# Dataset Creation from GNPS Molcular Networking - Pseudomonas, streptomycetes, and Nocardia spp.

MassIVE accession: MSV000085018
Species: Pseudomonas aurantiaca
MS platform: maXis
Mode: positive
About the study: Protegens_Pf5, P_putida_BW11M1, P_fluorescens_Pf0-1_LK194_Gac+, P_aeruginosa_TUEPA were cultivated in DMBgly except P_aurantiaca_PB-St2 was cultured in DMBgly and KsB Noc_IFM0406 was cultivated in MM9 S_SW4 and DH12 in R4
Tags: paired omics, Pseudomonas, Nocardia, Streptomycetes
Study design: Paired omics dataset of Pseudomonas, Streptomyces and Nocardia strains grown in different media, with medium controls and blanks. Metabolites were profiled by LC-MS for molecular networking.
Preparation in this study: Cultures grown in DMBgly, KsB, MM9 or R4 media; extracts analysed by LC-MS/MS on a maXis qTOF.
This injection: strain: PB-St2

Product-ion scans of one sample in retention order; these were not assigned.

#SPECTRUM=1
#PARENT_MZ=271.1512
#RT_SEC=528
# m/e	Relative intensity
132.0442	379
160.0415	140
165.0883	374
188.0355	189
197.0719	141
198.0556	95
209.0725	97
211.0497	84
216.0635	110
223.0526	94
224.0816	162
224.2124	149
225.0666	1000
226.0695	150
235.0519	306
254.0968	107
269.1198	128
271.1524	250
//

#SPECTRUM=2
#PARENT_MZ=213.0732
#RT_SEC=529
# m/e	Relative intensity
70.0652	63
84.9598	102
169.0765	166
185.0712	56
193.0766	533
194.0792	109
211.0869	1000
//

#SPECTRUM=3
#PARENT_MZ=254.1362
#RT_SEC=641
# m/e	Relative intensity
178.0058	1000
179.0089	112
180.0030	265
181.0767	44
209.0717	269
237.0667	442
238.0698	60
//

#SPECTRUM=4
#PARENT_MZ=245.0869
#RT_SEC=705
# m/e	Relative intensity
181.0762	40
216.0451	706
217.0488	103
218.0422	200
245.0848	1000
//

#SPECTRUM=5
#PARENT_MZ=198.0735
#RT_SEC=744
# m/e	Relative intensity
168.0681	67
169.0758	579
170.0791	73
179.0604	112
198.0741	1000
//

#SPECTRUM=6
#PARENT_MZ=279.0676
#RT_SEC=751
# m/e	Relative intensity
227.0378	39
228.0452	43
243.0919	44
244.0989	31
263.0143	574
264.0174	70
265.0114	131
279.0689	1000
//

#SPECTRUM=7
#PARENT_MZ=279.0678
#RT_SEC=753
# m/e	Relative intensity
227.0374	35
228.0452	40
243.0920	44
244.0990	31
263.0143	496
264.0174	63
265.0113	115
279.0688	1000
//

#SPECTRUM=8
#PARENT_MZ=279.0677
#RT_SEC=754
# m/e	Relative intensity
227.0378	29
228.0451	29
243.0919	45
244.0994	29
263.0142	413
264.0177	55
265.0113	96
279.0688	1000
//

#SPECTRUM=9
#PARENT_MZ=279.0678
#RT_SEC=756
# m/e	Relative intensity
227.0377	25
228.0449	27
243.0919	45
244.0990	29
263.0141	349
264.0175	42
265.0114	76
279.0688	1000
//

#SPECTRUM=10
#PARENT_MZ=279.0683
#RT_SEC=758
# m/e	Relative intensity
227.0380	18
228.0452	22
243.0923	44
244.0992	28
263.0144	321
264.0179	39
265.0114	73
279.0690	1000
//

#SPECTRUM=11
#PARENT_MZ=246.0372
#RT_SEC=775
# m/e	Relative intensity
155.0854	90
183.0811	44
186.0919	120
188.1432	54
200.1074	124
207.0328	47
210.0918	152
216.0455	82
228.1024	1000
229.1055	170
232.1338	570
//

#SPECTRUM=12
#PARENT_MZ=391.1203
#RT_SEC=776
# m/e	Relative intensity
255.0923	66
290.0611	560
291.0648	114
292.0586	152
293.0621	26
373.1112	65
391.1215	1000
//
